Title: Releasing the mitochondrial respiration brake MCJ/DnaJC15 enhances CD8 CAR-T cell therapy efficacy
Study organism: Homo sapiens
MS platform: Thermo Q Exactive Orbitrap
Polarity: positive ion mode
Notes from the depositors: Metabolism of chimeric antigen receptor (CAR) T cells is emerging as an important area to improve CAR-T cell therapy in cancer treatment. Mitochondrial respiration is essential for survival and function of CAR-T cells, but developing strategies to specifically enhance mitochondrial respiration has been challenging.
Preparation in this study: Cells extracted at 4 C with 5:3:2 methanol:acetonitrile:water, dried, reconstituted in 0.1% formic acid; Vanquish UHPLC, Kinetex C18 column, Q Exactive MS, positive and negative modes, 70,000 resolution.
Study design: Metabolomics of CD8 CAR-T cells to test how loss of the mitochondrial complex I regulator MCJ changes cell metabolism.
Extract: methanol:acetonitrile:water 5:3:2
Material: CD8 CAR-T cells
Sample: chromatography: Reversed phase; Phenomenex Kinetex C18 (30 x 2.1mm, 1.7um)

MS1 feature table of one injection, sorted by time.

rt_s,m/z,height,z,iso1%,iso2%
35,234.134,1.7e5,-,-,-
35,135.117,1.7e5,-,-,-
35,198.149,1.5e5,-,-,-
35,165.091,9.1e4,-,-,-
35,257.136,1.7e5,-,-,-
35,354.285,1.4e5,-,-,-
35,367.209,1.2e5,-,-,-
35,185.115,1.0e5,-,-,-
35,669.205,9.7e4,-,-,-
35,413.266,4.4e4,-,-,-
35,215.126,3.4e4,-,-,-
35,207.159,8.8e4,-,-,-
35,141.091,7.6e4,-,-,-
35,151.097,6.6e4,-,-,-
36,105.034,2.1e5,-,-,-
36,230.175,1.5e5,-,-,-
36,164.930,9.1e4,-,-,-
36,172.206,9.0e4,-,-,-
36,142.948,8.7e4,-,-,-
36,291.195,8.4e4,-,-,-
36,242.175,7.4e4,-,-,-
36,157.989,7.2e4,-,-,-
36,185.024,6.6e4,-,-,-
36,179.107,6.5e4,-,-,-
36,94.045,6.1e4,-,-,-
36,193.974,5.0e4,-,-,-
36,153.033,4.9e4,-,-,-
36,207.138,4.8e4,-,-,-
36,236.957,4.5e4,-,-,-
36,195.006,4.2e4,-,-,-
36,228.232,4.1e4,-,-,-
36,237.955,4.0e4,-,-,-
36,330.227,3.8e4,-,-,-
36,152.036,3.4e4,-,-,-
36,144.066,3.0e4,-,-,-
36,102.034,2.2e5,-,-,-
36,471.307,2.0e5,-,-,-
36,268.063,1.4e5,-,-,-
36,123.080,1.0e5,-,-,-
36,324.238,8.8e4,-,-,-
36,318.887,5.5e4,-,-,-
36,192.062,5.0e4,-,-,-
36,253.143,4.3e4,-,-,-
36,318.228,4.1e4,-,-,-
36,203.007,3.6e4,-,-,-
36,150.092,3.1e4,-,-,-
37,200.165,2.3e5,-,-,-
37,367.269,2.0e5,-,-,-
37,177.074,1.5e5,-,-,-
37,181.122,8.4e4,-,-,-
37,287.889,7.8e4,-,-,-
37,131.974,6.4e4,-,-,-
37,165.128,4.6e4,-,-,-
37,145.035,4.1e4,-,-,-
37,150.128,3.6e4,-,-,-
37,277.143,3.5e4,-,-,-
37,173.985,3.3e4,-,-,-
37,687.216,2.0e5,1,33,-
37,220.133,1.9e5,-,-,-
37,186.222,1.7e5,-,-,-
37,101.060,1.6e5,-,-,-
37,380.164,1.2e5,-,-,-
37,436.254,1.1e5,-,-,-
37,181.159,9.0e4,-,-,-
37,352.233,7.9e4,-,-,-
37,111.968,7.2e4,-,-,-
37,199.133,5.8e4,-,-,-
37,234.928,4.5e4,-,-,-
37,124.076,3.6e4,-,-,-
37,159.117,3.4e4,-,-,-
37,206.190,3.4e4,-,-,-
37,360.238,2.9e4,-,-,-
37,208.039,2.0e5,-,-,-
37,387.274,1.5e5,-,-,-
37,145.134,1.2e5,-,-,-
37,111.519,9.6e4,-,-,-
37,170.961,7.1e4,-,-,-
37,159.113,6.8e4,-,-,-
37,390.249,6.6e4,-,-,-
37,122.547,6.2e4,-,-,-
37,312.943,6.2e4,-,-,-
37,237.149,5.8e4,-,-,-
37,334.223,5.3e4,-,-,-
37,123.117,5.0e4,-,-,-
37,113.071,4.6e4,-,-,-
37,227.201,4.5e4,-,-,-
37,286.201,4.2e4,-,-,-
37,171.993,4.1e4,-,-,-
37,165.051,3.8e4,-,-,-
37,294.191,3.8e4,-,-,-
37,190.967,3.7e4,-,-,-
37,420.259,3.7e4,-,-,-
37,316.212,3.5e4,-,-,-
37,223.133,3.4e4,-,-,-
37,374.254,3.4e4,-,-,-
37,327.179,3.4e4,-,-,-
37,125.096,3.2e4,-,-,-
37,128.107,3.2e4,-,-,-
37,300.217,3.1e4,-,-,-
37,437.346,3.0e4,-,-,-
37,97.040,2.9e4,-,-,-
38,308.207,1.4e5,-,-,-
38,110.522,1.3e5,-,-,-
38,153.011,1.3e5,-,-,-
38,209.154,1.3e5,-,-,-
38,97.991,1.2e5,-,-,-
38,155.991,1.1e5,-,-,-
38,123.040,1.0e5,-,-,-
38,236.162,1.0e5,-,-,-
38,201.991,9.7e4,-,-,-
38,362.218,9.7e4,-,-,-
38,179.014,8.2e4,-,-,-
38,164.107,8.1e4,-,-,-
38,127.967,8.1e4,-,-,-
38,125.071,7.6e4,-,-,-
38,180.022,7.5e4,-,-,-
38,144.138,6.9e4,-,-,-
38,164.067,6.8e4,-,-,-
38,167.999,6.7e4,-,-,-
38,133.101,6.7e4,-,-,-
38,96.044,6.1e4,-,-,-
38,227.010,6.0e4,-,-,-
38,183.986,5.9e4,-,-,-
38,194.022,5.9e4,-,-,-
38,331.915,5.8e4,-,-,-
38,179.143,5.7e4,-,-,-
38,199.001,5.7e4,-,-,-
38,209.946,5.7e4,-,-,-
38,216.923,5.6e4,-,-,-
38,211.988,5.6e4,-,-,-
38,167.982,5.6e4,-,-,-
38,157.006,5.4e4,-,-,-
38,180.045,5.3e4,-,-,-
38,169.122,4.9e4,-,-,-
38,255.122,4.8e4,-,-,-
38,199.999,4.7e4,-,-,-
38,221.154,4.7e4,-,-,-
38,161.133,4.6e4,-,-,-
38,126.956,4.5e4,-,-,-
38,346.222,4.4e4,-,-,-
38,325.221,4.4e4,-,-,-
38,178.123,4.2e4,-,-,-
38,253.972,4.1e4,-,-,-
38,155.987,3.6e4,-,-,-
38,267.159,3.4e4,-,-,-
38,224.996,3.4e4,-,-,-
38,242.022,3.3e4,-,-,-
38,119.090,3.1e4,-,-,-
38,169.046,3.0e4,-,-,-
38,195.138,1.6e5,-,-,-
38,258.206,9.7e4,-,-,-
38,180.139,6.9e4,-,-,-
38,137.096,4.8e4,-,-,-
38,222.017,3.8e4,-,-,-
38,404.264,3.6e4,-,-,-
38,152.071,3.5e4,-,-,-
38,96.961,2.8e4,-,-,-
38,350.217,1.5e5,-,-,-
38,288.253,1.4e5,-,-,-
38,277.216,9.0e4,-,-,-
38,405.285,6.9e4,-,-,-
38,140.996,4.3e4,-,-,-
38,643.225,3.9e4,-,-,-
38,254.248,3.9e4,-,-,-
38,449.155,2.9e4,-,-,-
39,331.248,2.1e5,-,-,-
39,200.996,2.0e5,-,-,-
39,328.915,1.9e5,-,-,-
39,105.033,1.6e5,-,-,-
39,313.237,1.4e5,-,-,-
39,840.574,1.3e5,-,-,-
39,210.185,9.8e4,-,-,-
39,408.260,7.8e4,-,-,-
39,814.559,7.3e4,1,55,-
39,839.562,7.1e4,-,-,-
39,907.610,4.5e4,-,-,-
39,316.248,4.4e4,-,-,-
39,149.133,4.4e4,-,-,-
39,84.044,3.6e4,-,-,-
39,147.117,3.5e4,-,-,-
39,269.175,3.4e4,-,-,-
39,293.174,2.8e4,-,-,-
39,432.311,1.5e5,-,-,-
39,186.981,1.2e5,-,-,-
39,95.086,9.4e4,-,-,-
39,109.022,9.0e4,-,-,-
39,254.211,8.7e4,-,-,-
39,272.222,7.6e4,-,-,-
39,185.154,6.0e4,-,-,-
39,199.181,5.9e4,-,-,-
39,344.243,4.8e4,-,-,-
39,269.211,4.7e4,-,-,-
39,143.981,4.0e4,-,-,-
40,450.321,8.0e4,-,-,-
40,429.191,5.0e4,-,-,-
40,221.118,5.0e4,-,-,-
40,191.107,1.6e5,-,-,-
40,255.158,1.0e5,-,-,-
40,165.983,6.7e4,-,-,-
40,234.097,3.8e4,-,-,-
40,286.237,3.5e4,-,-,-
40,217.979,3.2e4,-,-,-
40,338.217,1.3e5,-,-,-
40,225.196,1.2e5,-,-,-
40,223.169,7.6e4,-,-,-
40,139.112,6.0e4,-,-,-
40,371.316,2.7e4,-,-,-
41,223.988,1.6e5,-,-,-
41,279.100,1.0e5,-,-,-
41,181.988,9.7e4,-,-,-
41,268.264,9.3e4,-,-,-
41,299.183,8.9e4,-,-,-
41,297.133,8.6e4,-,-,-
41,267.195,5.3e4,-,-,-
41,253.180,3.5e4,-,-,-
41,174.957,3.3e4,-,-,-
41,468.307,1.8e5,-,-,-
41,270.315,1.6e5,-,-,-
41,812.542,1.5e5,1,71,-
41,418.280,1.3e5,-,-,-
41,842.590,9.8e4,1,54,-
41,217.122,7.1e4,-,-,-
41,291.116,6.9e4,-,-,-
41,153.994,6.2e4,-,-,-
41,262.092,6.0e4,-,-,-
41,199.169,6.0e4,-,-,-
41,131.534,5.9e4,-,-,-
41,216.981,5.8e4,-,-,-
41,111.092,5.6e4,-,-,-
41,887.563,5.3e4,-,-,-
41,241.180,4.5e4,-,-,-
41,341.029,4.5e4,-,-,-
41,228.008,3.9e4,-,-,-
41,526.264,3.6e4,-,-,-
41,237.020,3.1e4,-,-,-
41,94.063,2.2e5,-,-,-
41,605.550,2.0e5,1,47,-
41,258.279,1.6e5,-,-,-
41,121.028,1.5e5,-,-,-
41,627.535,1.2e5,1,50,-
41,906.607,1.1e5,-,-,-
41,788.544,1.0e5,1,50,-
41,112.018,9.4e4,-,-,-
41,277.143,8.1e4,-,-,-
41,603.535,7.7e4,-,-,-
41,841.578,7.4e4,-,-,-
41,134.060,5.7e4,-,-,-
41,109.522,5.7e4,-,-,-
41,760.585,5.5e4,-,-,-
41,150.996,5.1e4,-,-,-
41,911.562,4.9e4,-,-,-
41,844.479,4.9e4,-,-,-
41,816.646,4.4e4,-,-,-
41,87.838,4.0e4,-,-,-
41,239.200,3.1e4,-,-,-
41,297.242,2.9e4,-,-,-
42,788.617,2.2e5,1,67,-
42,133.065,2.1e5,-,-,-
42,473.265,2.0e5,-,-,-
42,111.020,1.9e5,-,-,-
42,107.085,1.9e5,-,-,-
42,118.065,1.7e5,-,-,-
42,89.507,1.6e5,-,-,-
42,816.575,1.3e5,1,45,-
42,91.054,1.3e5,-,-,-
42,838.559,1.2e5,-,-,-
42,762.601,1.1e5,1,64,-
42,762.528,9.7e4,1,46,-
42,474.285,8.4e4,-,-,-
42,577.519,7.6e4,1,47,-
42,764.544,7.1e4,-,-,-
42,300.253,6.7e4,-,-,-
42,904.591,6.4e4,1,50,-
42,127.039,6.3e4,-,-,-
42,205.122,5.8e4,-,-,-
42,814.632,5.3e4,-,-,-
42,140.991,5.0e4,-,-,-
42,255.195,4.7e4,-,-,-
42,787.668,4.6e4,-,-,-
42,145.101,4.6e4,-,-,-
42,184.073,4.6e4,-,-,-
42,124.956,4.6e4,-,-,-
42,195.088,4.5e4,-,-,-
42,86.096,4.3e4,-,-,-
42,804.575,4.0e4,-,-,-
42,703.575,4.0e4,-,-,-
42,371.163,3.5e4,-,-,-
42,282.279,3.2e4,-,-,-
42,192.022,3.2e4,-,-,-
42,101.071,2.2e5,-,-,-
42,297.076,2.1e5,-,-,-
42,127.123,1.7e5,-,-,-
42,256.227,1.5e5,-,-,-
42,103.955,1.1e5,-,-,-
42,811.668,9.1e4,-,-,-
42,124.087,8.5e4,-,-,-
42,247.167,8.1e4,-,-,-
42,97.076,7.7e4,-,-,-
42,889.580,7.5e4,1,57,-
42,249.185,7.1e4,-,-,-
42,153.139,6.3e4,-,-,-
42,105.954,5.4e4,-,-,-
42,156.991,4.5e4,-,-,-
42,251.200,4.5e4,-,-,-
42,239.149,4.0e4,-,-,-
42,283.190,3.6e4,-,-,-
42,358.295,3.4e4,-,-,-
42,568.340,1.5e5,-,-,-
42,237.185,6.4e4,-,-,-
42,151.097,3.1e4,-,-,-
43,298.347,1.1e5,-,-,-
43,235.133,6.6e4,-,-,-
43,186.185,5.6e4,-,-,-
43,406.244,5.2e4,-,-,-
43,201.991,2.8e4,-,-,-
43,219.174,2.5e4,-,-,-
43,167.107,2.2e4,-,-,-
43,149.060,7.6e4,-,-,-
43,227.201,4.6e4,-,-,-
43,285.205,3.4e4,-,-,-
43,211.004,2.0e4,-,-,-
44,332.331,1.5e5,1,24,-
44,110.522,5.4e4,-,-,-
44,195.102,5.4e4,-,-,-
44,330.264,4.9e4,-,-,-
44,465.344,4.8e4,-,-,-
44,307.188,4.2e4,-,-,-
44,732.552,1.8e4,-,-,-
44,132.531,1.8e4,-,-,-
44,761.589,1.7e4,-,-,-
44,226.217,1.5e4,-,-,-
44,130.533,6.2e4,-,-,-
44,382.316,5.4e4,-,-,-
45,200.201,7.5e4,-,-,-
45,518.322,4.2e4,-,-,-
45,270.315,1.2e4,-,-,-
45,284.331,8.7e4,1,17,-
45,326.378,8.2e4,-,-,-
45,219.196,7.5e4,-,-,-
45,213.006,5.5e4,-,-,-
45,156.042,3.5e4,-,-,-
45,106.951,1.7e4,-,-,-
45,342.300,1.6e4,-,-,-
46,235.169,1.3e5,-,-,-
46,522.356,9.6e4,1,29,-
46,249.185,4.6e4,-,-,-
46,221.117,3.5e4,-,-,-
46,504.360,3.1e4,1,33,-
46,440.358,2.5e4,-,-,-
46,309.326,2.3e4,-,-,-
46,484.384,2.2e4,-,-,-
46,528.411,2.1e4,-,-,-
46,459.303,1.3e4,-,-,-
46,826.573,1.0e4,-,-,-
46,329.209,8.7e3,-,-,-
46,299.162,4.1e4,-,-,-
46,396.332,2.0e4,-,-,-
46,304.894,1.5e4,-,-,-
47,338.342,9.5e4,1,25,-
47,291.253,2.6e4,-,-,-
47,336.311,2.5e4,-,-,-
47,355.876,6.4e3,-,-,-
47,324.217,1.2e5,-,-,-
47,121.028,1.1e5,-,-,-
47,223.097,8.8e4,-,-,-
47,234.928,2.8e4,-,-,-
47,609.340,2.1e4,-,-,-
47,348.921,8.6e3,-,-,-
47,520.436,4.6e3,-,-,-
48,110.071,2.6e4,-,-,-
48,153.114,2.0e4,-,-,-
48,126.103,1.8e4,-,-,-
48,87.092,1.6e4,-,-,-
48,128.118,1.4e4,-,-,-
48,155.129,1.1e4,-,-,-
48,165.114,1.0e4,-,-,-
48,85.076,8.6e3,-,-,-
48,242.910,6.4e3,-,-,-
48,171.100,5.3e3,-,-,-
48,178.109,1.3e4,-,-,-
48,150.103,1.1e4,-,-,-
48,131.082,8.2e3,-,-,-
48,155.093,6.1e3,-,-,-
48,196.119,5.7e3,-,-,-
48,360.874,5.6e3,-,-,-
48,393.298,4.8e3,-,-,-
49,100.039,1.3e5,-,-,-
49,98.071,1.2e5,-,-,-
49,637.494,1.0e5,-,-,-
49,137.082,5.4e4,-,-,-
49,163.098,5.0e4,-,-,-
49,238.130,4.1e4,-,-,-
49,154.098,3.6e4,-,-,-
49,152.082,2.9e4,-,-,-
49,448.291,2.8e4,-,-,-
49,166.098,2.6e4,-,-,-
49,161.082,1.9e4,-,-,-
49,378.321,1.8e4,-,-,-
49,327.251,1.6e4,-,-,-
49,136.087,1.6e4,-,-,-
